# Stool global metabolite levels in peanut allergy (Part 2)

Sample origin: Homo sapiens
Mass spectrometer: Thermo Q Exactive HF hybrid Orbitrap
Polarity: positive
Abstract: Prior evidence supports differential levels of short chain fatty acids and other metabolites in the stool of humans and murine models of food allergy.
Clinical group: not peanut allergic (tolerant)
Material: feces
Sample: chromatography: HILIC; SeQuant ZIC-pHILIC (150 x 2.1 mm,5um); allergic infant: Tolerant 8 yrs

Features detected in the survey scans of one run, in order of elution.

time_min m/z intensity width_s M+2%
6.84 171.1496 2.0e5 36 -
6.84 201.0876 2.0e5 11 -
6.84 207.1065 2.0e5 14 -
6.84 273.0152 1.9e5 13 -
6.84 154.0504 1.8e5 16 -
6.84 275.1617 1.7e5 28 -
6.84 257.1486 1.6e5 22 -
6.84 251.1381 1.5e5 25 -
6.84 289.2110 1.4e5 22 -
6.87 203.0917 8.5e5 26 -
6.87 217.1190 8.2e5 13 -
6.87 221.1027 7.8e5 16 -
6.87 478.2310 6.4e5 16 -
6.87 273.1455 6.0e5 24 -
6.87 204.0869 5.8e5 28 -
6.87 291.1925 5.7e5 14 -
6.87 228.0974 5.6e5 28 -
6.87 245.1505 3.5e5 13 -
6.87 192.1233 2.9e5 13 -
6.87 155.0707 2.8e5 20 -
6.87 247.1068 2.6e5 19 -
6.87 373.1406 2.0e5 14 -
6.87 379.2975 1.8e5 11 -
6.87 166.5968 1.7e5 5 -
6.87 331.1774 1.7e5 19 -
6.87 162.1129 1.5e5 16 -
6.87 287.1615 1.5e5 21 -
6.87 283.1191 1.4e5 19 -
6.90 157.0976 4.6e5 18 -
6.90 199.0832 2.1e5 18 -
6.90 305.2068 1.7e5 10 -
6.90 218.1391 1.5e5 14 -
6.90 275.1979 1.5e5 13 -
6.92 478.2262 7.4e5 14 -
6.92 215.1033 6.5e5 16 -
6.92 144.0711 3.3e5 19 -
6.92 189.0736 2.3e5 11 -
6.92 199.0719 1.8e5 11 -
6.92 283.1161 1.6e5 30 -
6.92 163.0969 1.5e5 34 -
6.92 145.0994 1.5e5 14 -
6.95 91.0546 5.3e5 14 -
6.95 144.1338 3.6e5 8 -
6.95 257.1411 3.4e5 19 -
6.95 204.1593 2.7e5 16 -
6.95 77.0389 2.4e5 10 -
6.95 295.1565 1.9e5 24 -
6.95 153.9992 1.8e5 8 -
6.95 337.1407 1.7e5 10 -
6.95 96.2290 1.4e5 20 -
6.98 81.0341 4.6e5 27 -
6.98 186.0877 4.2e5 18 -
6.98 240.1225 4.0e5 19 -
6.98 166.0089 3.9e5 10 -
6.98 166.0645 3.7e5 21 -
6.98 120.1043 3.6e5 24 -
6.98 204.0874 3.4e5 10 -
6.98 202.1077 2.9e5 28 -
6.98 275.1589 2.6e5 25 -
6.98 166.0533 2.5e5 11 -
6.98 167.1280 2.2e5 27 -
6.98 69.0343 2.1e5 33 -
6.98 373.1451 1.7e5 16 -
6.98 383.3253 1.7e5 10 -
6.98 253.0941 1.6e5 30 -
6.98 166.0554 1.5e5 14 -
6.98 331.1271 1.4e5 13 -
6.98 166.0028 1.3e5 18 -
7.00 184.1183 8.4e5 22 -
7.00 207.1132 7.0e5 15 -
7.00 129.1049 6.7e5 14 -
7.00 172.0972 6.1e5 31 -
7.00 626.2987 5.5e5 15 -
7.00 331.1665 5.5e5 8 -
7.00 203.1029 4.5e5 16 -
7.00 166.1086 4.4e5 17 -
7.00 190.0865 4.1e5 18 -
7.00 405.1926 3.7e5 10 -
7.00 478.2466 3.6e5 22 -
7.00 161.0812 3.6e5 33 -
7.00 200.1034 3.4e5 27 -
7.00 339.1537 3.3e5 8 -
7.00 165.5805 3.3e5 14 -
7.00 70.0659 3.0e5 8 -
7.00 238.1288 2.7e5 13 -
7.00 216.0870 2.6e5 30 -
7.00 165.6177 2.3e5 16 -
7.00 98.0607 2.3e5 13 -
7.00 166.5571 2.3e5 10 -
7.00 201.1238 2.3e5 18 -
7.00 210.1123 2.0e5 13 -
7.00 327.1540 2.0e5 10 -
7.00 166.1704 1.7e5 8 -
7.00 155.0817 1.6e5 13 -
7.03 331.1632 5.6e5 13 -
7.03 332.1684 5.4e5 13 -
7.03 165.5792 5.3e5 14 -
7.03 138.0431 4.8e5 6 -
7.03 166.5966 4.8e5 13 -
7.03 224.0924 3.5e5 22 -
7.03 461.2204 2.9e5 22 -
7.03 844.3793 2.5e5 15 -
7.03 382.1480 2.3e5 14 -
7.03 263.1691 2.1e5 6 -
7.03 299.1596 1.9e5 8 -
7.06 175.1104 7.3e5 14 -
7.06 144.0813 7.1e5 15 -
7.06 410.2187 5.6e5 19 -
7.06 120.0571 5.6e5 13 -
7.06 626.3042 4.8e5 16 -
7.06 205.1187 4.1e5 25 -
7.06 165.5782 3.8e5 17 -
7.06 253.1178 3.0e5 38 -
7.06 550.2745 2.9e5 17 -
7.06 166.5950 2.8e5 22 -
7.06 80.0372 2.6e5 30 -
7.06 698.3216 2.6e5 11 -
7.06 392.1834 2.1e5 16 -
7.06 397.1313 2.0e5 11 -
7.06 159.1132 1.8e5 21 -
7.06 181.0611 1.6e5 16 -
7.08 286.1464 6.3e5 22 -
7.08 410.2150 6.2e5 19 -
7.08 296.1689 5.5e5 44 -
7.08 478.2518 4.5e5 18 -
7.08 224.0908 4.1e5 21 -
7.08 166.0096 4.0e5 11 -
7.08 339.1547 3.5e5 12 -
7.08 166.1647 3.5e5 13 -
7.08 332.1714 3.5e5 18 -
7.08 550.2685 3.4e5 24 -
7.08 251.1256 3.3e5 12 -
7.08 555.2236 2.9e5 13 -
7.08 166.1113 2.8e5 16 -
7.08 312.1505 2.1e5 12 -
7.08 267.1189 2.1e5 18 -
7.08 276.1428 2.1e5 16 -
7.08 166.0611 1.9e5 20 -
7.08 245.1861 1.9e5 16 -
7.08 354.2835 1.9e5 31 -
7.08 256.0811 1.9e5 14 -
7.08 175.1158 1.9e5 8 -
7.08 166.1195 1.8e5 11 -
7.08 395.2896 1.8e5 22 -
7.11 251.1240 3.7e5 11 -
7.11 286.1383 3.1e5 47 -
7.11 698.3450 2.5e5 12 -
7.11 227.1269 2.1e5 17 -
7.11 214.1188 2.1e5 14 -
7.11 247.1276 1.9e5 22 -
7.11 459.2052 1.8e5 12 -
7.11 451.2183 1.7e5 9 -
7.11 178.0866 1.7e5 36 -
7.11 77.0390 1.6e5 8 -
7.11 385.1966 1.5e5 11 -
7.11 312.1534 1.5e5 9 -
7.11 77.9453 1.4e5 14 -
7.14 137.0168 8.4e5 11 -
7.14 296.1714 5.7e5 41 -
7.14 255.1348 5.7e5 18 -
7.14 234.0971 4.5e5 17 -
7.14 107.0498 3.7e5 8 -
7.14 158.0927 3.4e5 22 -
7.14 163.1331 2.7e5 35 -
7.14 113.0602 2.6e5 12 -
7.14 701.2827 2.6e5 41 -
7.14 379.2935 2.4e5 22 -
7.14 197.1017 2.3e5 20 -
7.14 193.0977 2.2e5 11 -
7.14 300.3446 2.2e5 12 -
7.14 262.1290 2.0e5 12 -
7.14 276.1452 2.0e5 11 -
7.14 171.1496 1.9e5 20 -
7.14 280.1391 1.7e5 19 -
7.14 103.1235 1.6e5 16 -
7.14 703.2956 1.6e5 19 -
7.14 104.0581 1.5e5 8 -
7.16 332.1174 6.3e5 14 -
7.16 200.0921 5.9e5 23 -
7.16 332.1145 5.9e5 14 -
7.16 187.1082 4.9e5 42 -
7.16 295.0651 4.8e5 12 -
7.16 696.3270 4.5e5 37 -
7.16 286.1406 4.1e5 35 -
7.16 114.0667 3.3e5 17 -
7.16 161.0811 2.8e5 23 -
7.16 555.2307 2.3e5 14 -
7.16 98.0607 2.2e5 11 -
7.16 377.1896 2.1e5 25 -
7.16 267.1213 1.8e5 16 -
7.16 258.0970 1.8e5 17 -
7.16 239.1029 1.6e5 12 -
7.16 211.0712 1.6e5 19 -
7.16 136.6651 1.5e5 17 -
7.16 245.1380 1.5e5 9 -
7.16 324.1276 1.4e5 26 -
7.16 233.1131 1.4e5 9 -
7.19 203.0918 6.2e5 26 -
7.19 273.0831 4.7e5 12 -
7.19 279.1427 4.4e5 37 -
